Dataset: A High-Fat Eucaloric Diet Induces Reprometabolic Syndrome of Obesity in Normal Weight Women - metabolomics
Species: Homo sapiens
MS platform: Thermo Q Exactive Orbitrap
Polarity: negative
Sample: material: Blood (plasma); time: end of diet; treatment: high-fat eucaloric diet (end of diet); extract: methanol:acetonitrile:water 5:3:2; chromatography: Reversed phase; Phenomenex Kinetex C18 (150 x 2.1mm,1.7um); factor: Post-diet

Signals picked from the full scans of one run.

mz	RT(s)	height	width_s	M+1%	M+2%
190.928	82	1.3e4	24	-	-
290.894	82	1.3e4	34	-	-
194.939	84	1.2e5	31	-	-
156.920	84	1.1e5	19	-	-
254.961	84	7.7e4	6	-	-
272.884	84	6.9e4	35	-	-
138.909	84	6.9e4	18	-	-
178.962	84	4.5e4	19	-	-
234.932	84	3.1e4	4	-	-
256.846	84	3.0e4	40	-	-
254.907	84	2.0e4	28	-	-
234.898	84	1.8e4	13	-	-
314.928	84	1.7e4	9	-	-
219.077	84	1.4e4	10	-	-
157.920	84	1.4e4	19	-	-
195.939	84	1.4e4	24	-	-
200.910	84	1.3e4	28	-	-
216.888	84	1.3e4	20	-	-
214.939	84	1.2e4	3	-	-
136.969	85	2.3e4	5	-	-
300.912	85	1.9e4	6	-	-
196.936	85	1.3e4	4	-	-
200.944	85	4.3e4	4	-	-
174.920	85	2.0e4	4	-	-
162.959	85	2.4e5	3	-	-
156.954	85	1.4e5	4	-	-
228.932	85	1.3e5	3	-	-
240.945	85	1.1e5	5	-	-
188.939	85	9.3e4	3	-	-
178.902	85	6.9e4	4	-	-
270.943	85	4.4e4	3	-	-
180.925	85	4.2e4	3	-	-
122.966	85	3.6e4	4	-	-
222.927	85	3.5e4	3	-	-
182.988	85	3.5e4	5	-	-
244.875	85	3.3e4	3	-	-
334.897	85	1.9e4	2	-	-
268.925	85	1.8e4	2	-	-
310.936	85	1.8e4	2	-	-
246.898	85	1.7e4	2	-	-
206.950	85	1.6e4	2	-	-
184.949	86	2.2e5	3	-	-
118.926	86	1.5e5	4	-	-
256.927	86	9.9e4	3	-	-
204.970	86	8.9e4	3	-	-
206.897	86	8.8e4	3	-	-
198.965	86	7.4e4	3	-	-
168.972	86	4.8e4	4	-	-
144.974	86	4.3e4	3	-	-
262.928	86	4.1e4	3	-	-
208.921	86	3.2e4	3	-	-
294.904	86	3.1e4	2	-	-
224.942	86	3.0e4	3	-	-
220.913	86	2.8e4	5	-	-
246.891	86	2.5e4	3	-	-
166.957	86	2.4e4	4	-	-
276.943	86	2.0e4	3	-	-
308.933	86	2.0e4	3	-	-
230.948	86	2.0e4	2	-	-
272.922	86	1.6e4	2	-	-
115.000	86	1.5e4	4	-	-
124.982	86	1.4e4	2	-	-
176.983	86	4.0e5	7	-	-
152.977	86	3.9e5	4	-	-
190.954	86	3.4e5	3	-	-
258.943	86	1.8e5	3	-	-
102.955	86	1.2e5	4	-	-
230.955	86	8.6e4	4	-	-
150.961	86	7.7e4	2	-	-
324.915	86	6.9e4	3	-	-
163.967	86	4.6e4	3	-	-
296.920	86	4.3e4	3	-	-
252.938	86	4.0e4	3	-	-
104.952	86	3.9e4	4	-	-
164.977	86	2.7e4	4	-	-
338.930	86	2.0e4	3	-	-
276.909	86	2.0e4	2	-	-
164.956	86	1.6e4	6	-	-
233.961	86	1.3e4	2	-	-
248.914	86	1.3e4	2	-	-
185.949	86	1.2e4	2	-	-
286.938	87	2.4e5	3	-	-
326.930	87	1.2e5	3	-	-
128.979	87	9.2e4	4	-	-
184.915	87	5.6e4	4	-	-
392.902	87	4.5e4	3	-	-
274.886	87	3.2e4	4	-	-
330.915	87	2.3e4	3	-	-
266.953	87	2.1e4	4	-	-
406.918	87	2.0e4	3	-	-
178.980	87	1.6e4	5	-	-
394.918	87	6.7e4	3	-	-
462.906	87	4.5e4	3	-	-
460.890	87	3.4e4	2	-	-
398.903	87	2.0e4	2	-	-
288.953	88	1.8e5	3	-	-
340.946	88	7.5e4	4	-	-
272.958	88	6.7e4	3	-	-
528.877	88	2.4e4	2	-	-
288.901	88	2.4e4	3	-	-
412.919	88	1.9e4	2	-	-
298.943	88	1.6e4	4	-	-
302.969	88	2.8e5	3	6	-
232.965	88	2.7e5	4	4	-
300.953	88	2.1e5	4	-	-
368.941	88	2.1e5	3	6	-
220.965	88	2.0e5	4	-	-
354.925	88	1.7e5	3	-	-
370.956	88	1.4e5	3	-	-
504.916	88	1.0e5	3	-	-
422.913	88	9.5e4	3	-	-
244.971	88	7.8e4	4	-	-
218.963	88	7.8e4	4	-	-
356.941	88	6.9e4	3	-	-
258.987	88	6.5e4	6	-	-
572.903	88	6.1e4	2	-	-
476.921	88	5.8e4	3	-	-
229.019	88	5.8e4	2	-	-
408.934	88	5.6e4	3	-	-
490.900	88	5.6e4	2	-	-
116.971	88	5.2e4	8	-	-
198.931	88	3.9e4	4	-	-
558.888	88	3.1e4	2	-	-
530.892	88	3.1e4	2	-	-
612.895	88	2.8e4	2	-	-
534.926	88	2.7e4	3	-	-
312.959	88	2.6e4	5	-	-
610.880	88	2.6e4	2	-	-
424.929	88	2.4e4	2	-	-
356.889	88	2.3e4	3	-	-
596.865	88	2.2e4	2	-	-
542.893	88	2.1e4	3	-	-
598.880	88	1.9e4	2	-	-
342.873	88	1.7e4	3	-	-
177.982	88	1.7e4	7	-	-
93.990	88	1.5e4	6	-	-
344.931	88	1.5e4	3	-	-
280.969	88	1.2e4	3	-	-
334.941	88	1.2e4	2	-	-
166.993	88	3.6e5	7	4	-
180.972	88	3.2e5	5	-	-
248.961	88	3.2e5	5	5	-
316.985	88	3.1e5	4	7	-
248.997	88	2.8e5	8	8	-
234.981	88	2.4e5	4	-	-
382.957	88	1.7e5	4	10	-
316.948	88	1.4e5	3	-	-
436.928	88	1.3e5	3	-	-
384.972	88	1.3e5	3	-	-
246.981	88	1.1e5	5	-	-
398.951	88	9.9e4	5	-	-
518.931	88	9.1e4	3	-	-
586.919	88	5.8e4	3	-	-
452.960	88	5.3e4	3	-	-
466.939	88	4.9e4	3	-	-
438.944	88	4.8e4	3	-	-
384.936	88	4.3e4	4	-	-
422.949	88	3.4e4	3	-	-
490.937	88	3.4e4	3	-	-
354.962	88	3.3e4	4	-	-
158.990	88	3.1e4	5	-	-
640.892	88	3.0e4	2	-	-
558.924	88	2.9e4	3	-	-
626.911	88	2.8e4	2	-	-
544.908	88	2.7e4	3	-	-
129.975	88	2.4e4	5	-	-
452.923	88	2.2e4	3	-	-
722.895	88	2.1e4	2	-	-
158.006	88	1.9e4	8	-	-
277.987	88	1.9e4	9	-	-
380.946	88	1.8e4	3	-	-
708.878	88	1.5e4	2	-	-
466.891	88	1.1e4	2	-	-
330.964	89	2.6e5	5	-	-
314.969	89	1.4e5	4	-	-
450.944	89	1.3e5	3	-	-
466.975	89	6.7e4	4	-	-
126.994	89	5.9e4	9	-	-
548.942	89	3.6e4	3	-	-
616.931	89	2.2e4	2	-	-
394.962	89	2.2e4	6	-	-
398.988	89	1.4e5	5	9	-
141.009	89	1.0e5	4	-	-
480.955	89	8.5e4	5	-	-
600.935	89	6.4e4	4	-	-
668.923	89	5.1e4	4	-	-
654.908	89	4.1e4	3	-	-
504.952	89	2.9e4	4	-	-
624.896	89	2.5e4	2	-	-
572.939	89	2.2e4	4	-	-
462.950	89	2.2e4	5	-	-
640.926	89	2.0e4	3	-	-
396.972	89	1.4e5	6	-	-
464.960	89	1.2e5	5	-	-
532.947	89	1.1e5	4	-	-
614.950	89	8.0e4	4	-	-
682.938	89	6.1e4	4	-	-
141.006	89	4.4e4	9	-	-
326.975	89	3.8e4	6	-	-
476.965	89	3.7e4	7	-	-
630.946	89	3.0e4	4	-	-
736.910	89	2.6e4	3	-	-
126.993	89	2.6e4	3	-	-
436.965	89	2.5e4	3	-	-
518.967	89	1.9e4	2	-	-
162.030	89	1.5e4	7	-	-
328.985	90	6.4e4	5	-	-
332.004	90	3.0e4	7	-	-
654.941	90	2.8e4	3	-	-
408.978	90	2.8e4	9	-	-
832.927	90	2.6e4	2	-	-
726.965	90	2.1e4	3	-	-
332.996	90	1.9e4	3	-	-
199.069	90	1.6e4	5	-	-
764.941	91	4.4e4	4	-	-
750.926	91	4.1e4	3	-	-
562.993	91	2.2e4	3	-	-
118.968	91	1.7e4	7	-	-
157.051	91	1.5e4	4	-	-
508.986	91	4.0e5	8	-	-
331.000	91	3.3e5	7	-	-
590.989	91	2.6e5	8	16	-
413.004	91	2.0e5	7	9	-
141.010	91	1.9e5	2	-	-
412.967	91	1.6e5	6	-	-
494.970	91	1.6e5	6	12	-
576.973	91	1.3e5	5	16	-
478.975	91	1.2e5	5	-	-
658.978	91	1.1e5	6	17	-
546.963	91	1.1e5	5	-	-
560.978	91	1.0e5	6	-	-
628.966	91	1.0e5	4	-	-
480.991	91	8.4e4	4	-	-
495.007	91	8.1e4	7	-	-
696.954	91	7.3e4	4	-	-
562.958	91	5.9e4	5	-	-
778.957	91	5.6e4	4	-	-
644.962	91	5.4e4	3	-	-
490.981	91	4.4e4	9	-	-
860.959	91	4.4e4	3	-	-
740.982	91	4.1e4	6	-	-
127.008	91	2.6e4	6	-	-
558.968	91	2.6e4	6	-	-
846.945	91	2.4e4	4	-	-
149.034	91	2.4e4	7	-	-
654.987	91	2.3e4	7	-	-
331.968	91	2.1e4	3	-	-
600.972	91	1.7e4	3	-	-
711.971	91	1.6e4	3	-	-
411.991	91	1.6e4	3	-	-
67.223	91	1.4e4	2	-	-
656.998	92	4.9e4	6	-	-
642.982	92	9.8e4	5	-	-
340.990	92	4.7e4	10	-	-
822.982	92	2.2e4	3	-	-
970.993	92	2.1e4	3	-	-
116.078	92	1.7e4	2	-	-
345.016	92	3.4e5	10	-	-
672.993	92	1.7e5	6	-	-
277.995	92	1.4e5	11	-	-
769.011	92	1.2e5	6	23	-
76.987	92	1.0e5	40	-	-
410.988	92	9.8e4	8	-	-
754.997	92	7.7e4	5	-	-
710.970	92	7.6e4	6	-	-
724.985	92	7.2e4	5	-	-
492.991	92	6.8e4	8	-	-
702.027	92	6.5e4	6	-	-
851.014	92	6.2e4	5	-	-
171.001	92	5.6e4	8	-	-
792.973	92	5.1e4	5	-	-
739.001	92	3.7e4	5	-	-
264.016	92	3.6e4	11	-	-
572.984	92	3.4e4	7	-	-
956.977	92	3.0e4	3	-	-
143.991	92	2.4e4	10	-	-
154.995	92	2.4e4	3	-	-
577.009	92	2.3e4	6	-	-
126.961	92	2.3e4	7	-	-
443.004	92	2.0e4	4	-	-
67.224	92	1.9e4	4	-	-
524.005	93	1.1e5	7	20	-
591.026	93	1.9e4	2	-	-
167.057	93	1.8e4	6	-	-
145.051	93	2.4e4	9	-	-
104.017	93	1.9e4	3	-	-
669.004	93	1.8e4	5	-	-
195.996	93	1.4e4	2	-	-
113.980	93	1.1e5	12	-	-
113.992	93	8.9e4	7	-	-
509.022	93	7.7e4	7	-	-
836.999	93	4.8e4	5	-	-
108.005	93	3.0e4	8	-	-
97.026	93	2.3e4	4	-	-
171.027	93	1.9e4	3	-	-
171.077	93	1.5e4	2	-	-
82.002	94	8.2e4	9	-	-
797.043	94	6.1e4	5	-	-
209.999	94	2.7e4	8	-	-
70.338	94	1.7e4	2	-	-
701.024	94	3.8e5	5	-	-
687.008	94	3.3e5	7	17	-
127.995	94	2.7e5	10	-	-
715.039	94	2.2e5	5	19	-
427.019	94	1.5e5	9	-	-
574.994	94	7.7e4	7	-	-
185.017	94	7.4e4	8	-	-
770.971	94	6.0e4	5	-	-
509.989	94	5.3e4	7	-	-
865.029	94	4.9e4	5	-	-
278.996	94	4.8e4	9	-	-
874.975	94	4.2e4	5	-	-
673.996	94	4.1e4	6	-	-
211.008	94	3.9e4	10	-	-
346.020	94	3.8e4	7	-	-
422.993	94	3.4e4	8	-	-
292.003	94	3.4e4	8	-	-
155.032	94	3.2e4	9	-	-
68.781	94	3.1e4	3	-	-
112.988	94	3.0e4	2	-	-
158.938	94	2.9e4	7	-	-
933.017	94	2.9e4	6	-	-
168.077	94	2.7e4	3	-	-
134.046	94	2.6e4	9	-	-
171.048	94	2.6e4	8	-	-
586.999	94	2.5e4	6	-	-
821.003	94	2.5e4	5	-	-
918.999	94	2.3e4	2	-	-
948.991	94	2.3e4	2	-	-
83.010	94	2.3e4	8	-	-
176.046	94	2.1e4	6	-	-
159.040	94	1.9e4	3	-	-
704.979	94	1.8e4	4	-	-
77.893	94	1.7e4	2	-	-
703.029	94	1.7e4	4	-	-
130.050	94	1.6e4	2	-	-
783.027	94	1.1e5	5	25	-
888.991	94	3.4e4	5	-	-
890.949	94	3.0e4	6	-	-
879.044	94	2.0e4	3	-	-
806.988	95	5.9e4	5	-	-
576.952	95	3.8e4	7	-	-
881.004	95	3.8e4	4	-	-
822.961	95	2.1e4	4	-	-
904.964	95	2.1e4	1	-	-
591.025	95	1.9e4	2	-	-
155.070	95	1.3e4	3	-	-
866.988	95	4.7e4	5	-	-
306.019	95	2.3e4	8	-	-
620.979	96	2.9e5	6	16	13
649.010	96	2.5e5	5	16	11
716.998	96	2.4e5	5	16	7
731.013	96	1.6e5	4	-	-
688.967	96	1.0e5	6	-	-
784.985	96	9.3e4	5	20	-
799.001	96	8.4e4	5	-	-
814.975	96	6.9e4	3	-	-
813.016	96	4.9e4	4	-	-
504.997	96	4.7e4	9	-	-
674.952	96	4.1e4	6	-	-
852.972	96	3.1e4	5	-	-
672.970	96	2.6e4	4	-	-
525.963	96	2.3e4	3	-	-
868.944	96	2.0e4	3	-	-
702.982	97	1.6e5	6	21	-
606.963	97	1.3e5	6	-	-
390.982	97	5.7e4	4	-	-
734.972	97	2.1e4	2	-	-
195.038	97	2.1e4	9	-	-
144.023	97	2.1e4	8	-	-
195.996	97	1.7e4	2	-	-
224.015	97	1.7e4	6	-	-
141.020	97	2.2e5	8	-	-
127.005	97	1.5e5	11	-	-
124.000	97	1.0e5	10	-	-
227.101	97	7.4e4	7	-	-
141.025	97	6.9e4	10	-	-
142.011	97	6.8e4	12	-	-
143.022	97	3.1e4	9	-	-
158.006	97	1.8e4	3	-	-
538.976	97	3.7e5	6	12	-
650.968	97	1.8e5	4	19	-
636.953	97	1.2e5	5	-	-
322.001	97	1.1e5	5	-	-
664.984	97	1.1e5	4	-	-
732.972	97	1.0e5	5	-	-
718.956	97	9.6e4	4	-	-
658.954	97	4.8e4	6	-	-
569.006	97	4.7e4	5	-	-
140.972	97	4.6e4	6	-	-
800.959	97	4.4e4	5	-	-
590.968	97	3.7e4	6	-	-
569.968	97	3.0e4	4	-	-
726.943	97	2.9e4	6	-	-
520.970	97	2.8e4	3	-	-
808.946	97	2.7e4	5	-	-
732.017	97	2.6e4	5	-	-
524.997	97	2.2e4	4	-	-
794.929	97	2.0e4	2	-	-
746.988	98	4.0e4	4	-	-
